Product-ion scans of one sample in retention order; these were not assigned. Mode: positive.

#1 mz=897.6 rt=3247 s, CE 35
strong (>30%): 376.0 463.4 503.4 541.5 591.6 641.9 724.5 767.8 818.0 847.1

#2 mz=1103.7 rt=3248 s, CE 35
strong (>30%): 665.3 666.4 1043.5
medium (5-30%): 485.3 486.3 647.4 892.5 1044.5 1083.6 1084.7

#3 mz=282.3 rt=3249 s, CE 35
strong (>30%): 247.3 265.2
medium (5-30%): 121.1 135.1 149.1 163.2 177.2 212.2 248.4 266.3

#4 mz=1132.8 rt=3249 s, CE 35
strong (>30%): 1101.4
weak (<5%): 665.4 1043.5 1102.5

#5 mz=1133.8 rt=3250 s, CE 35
strong (>30%): 1101.5 1102.5
weak (<5%): 1043.4

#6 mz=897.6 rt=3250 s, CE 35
strong (>30%): 611.6 654.3 724.7 767.3 783.5 792.7 812.4 862.3 867.1 879.1

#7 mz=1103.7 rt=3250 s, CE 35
strong (>30%): 665.4 666.4 1043.5 1083.8
medium (5-30%): 486.3 607.3 647.5 892.5 1044.4 1084.7

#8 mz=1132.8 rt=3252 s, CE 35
strong (>30%): 1101.4
weak (<5%): 1043.4 1102.6

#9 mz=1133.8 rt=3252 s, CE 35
strong (>30%): 1101.5 1102.5

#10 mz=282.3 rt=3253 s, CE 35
strong (>30%): 247.3 265.3
medium (5-30%): 109.2 135.2 149.2 163.1 177.3 248.2 266.3
weak (<5%): 95.1

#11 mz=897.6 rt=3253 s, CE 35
strong (>30%): 378.0 592.2 600.9 657.5 672.4 724.3 767.7 783.5 799.8 879.8

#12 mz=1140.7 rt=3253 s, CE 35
strong (>30%): 1081.6 1082.7 1121.7
medium (5-30%): 1083.7 1122.7 1123.7
weak (<5%): 1010.4 1053.7 1084.7 1124.7

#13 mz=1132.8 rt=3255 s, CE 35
strong (>30%): 1101.4
medium (5-30%): 1043.6
weak (<5%): 665.4 1102.2

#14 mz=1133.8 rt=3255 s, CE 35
strong (>30%): 1101.4 1102.5
weak (<5%): 1043.5

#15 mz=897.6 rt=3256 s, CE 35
strong (>30%): 333.4 375.9 669.4 724.5 726.3 767.4 768.1 783.1 809.5 812.2

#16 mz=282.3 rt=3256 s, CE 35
strong (>30%): 247.3 265.3
medium (5-30%): 135.2 149.2 163.1 177.3 191.4 212.3 248.3 266.3

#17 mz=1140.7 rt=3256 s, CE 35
strong (>30%): 1081.6 1082.7 1121.7
medium (5-30%): 1010.7 1083.7 1084.6 1122.7 1123.6

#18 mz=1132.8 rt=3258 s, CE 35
strong (>30%): 1101.5
weak (<5%): 1043.5 1102.6

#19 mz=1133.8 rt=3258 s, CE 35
strong (>30%): 1101.5 1102.5

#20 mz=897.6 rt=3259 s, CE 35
strong (>30%): 462.6 672.5 681.6 739.6 761.5 767.8 768.6 811.2 865.8 880.5

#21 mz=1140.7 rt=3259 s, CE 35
strong (>30%): 1081.6 1082.6 1121.7
medium (5-30%): 1083.6 1084.7 1122.6 1123.7
weak (<5%): 880.9 1010.5 1111.8

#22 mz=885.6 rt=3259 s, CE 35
strong (>30%): 547.3 607.2
medium (5-30%): 548.4 579.3 608.3 857.6 858.6
weak (<5%): 575.3

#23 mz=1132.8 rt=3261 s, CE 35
strong (>30%): 1101.5
medium (5-30%): 1102.6
weak (<5%): 1043.5

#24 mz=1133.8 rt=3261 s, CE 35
strong (>30%): 1101.5 1102.5

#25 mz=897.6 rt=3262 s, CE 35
strong (>30%): 312.4 507.5 553.4 580.6 585.5 607.4 640.9 661.5 767.5 847.6

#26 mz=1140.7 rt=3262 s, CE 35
strong (>30%): 1081.6 1082.7 1121.6
medium (5-30%): 1083.6 1084.6 1122.6 1123.6
weak (<5%): 1011.6 1053.6 1124.5

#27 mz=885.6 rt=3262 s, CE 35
strong (>30%): 547.3 607.3
medium (5-30%): 548.4 608.4 857.7 858.6
weak (<5%): 575.4 579.5 827.7

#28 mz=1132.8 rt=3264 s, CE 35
strong (>30%): 1101.5
weak (<5%): 1102.6

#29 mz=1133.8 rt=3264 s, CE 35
strong (>30%): 1101.5 1102.5

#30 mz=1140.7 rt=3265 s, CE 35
strong (>30%): 1081.6 1082.7 1121.6
medium (5-30%): 1010.6 1083.7 1084.7 1122.6 1123.7
weak (<5%): 1011.5

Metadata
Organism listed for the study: Solanum melongena
MS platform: LTQ-FT (Thermo Fisher Scientific)
Sample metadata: organism: Solanum melongena; tissue: flesh of fruit; cultivar: Senryounigou
Data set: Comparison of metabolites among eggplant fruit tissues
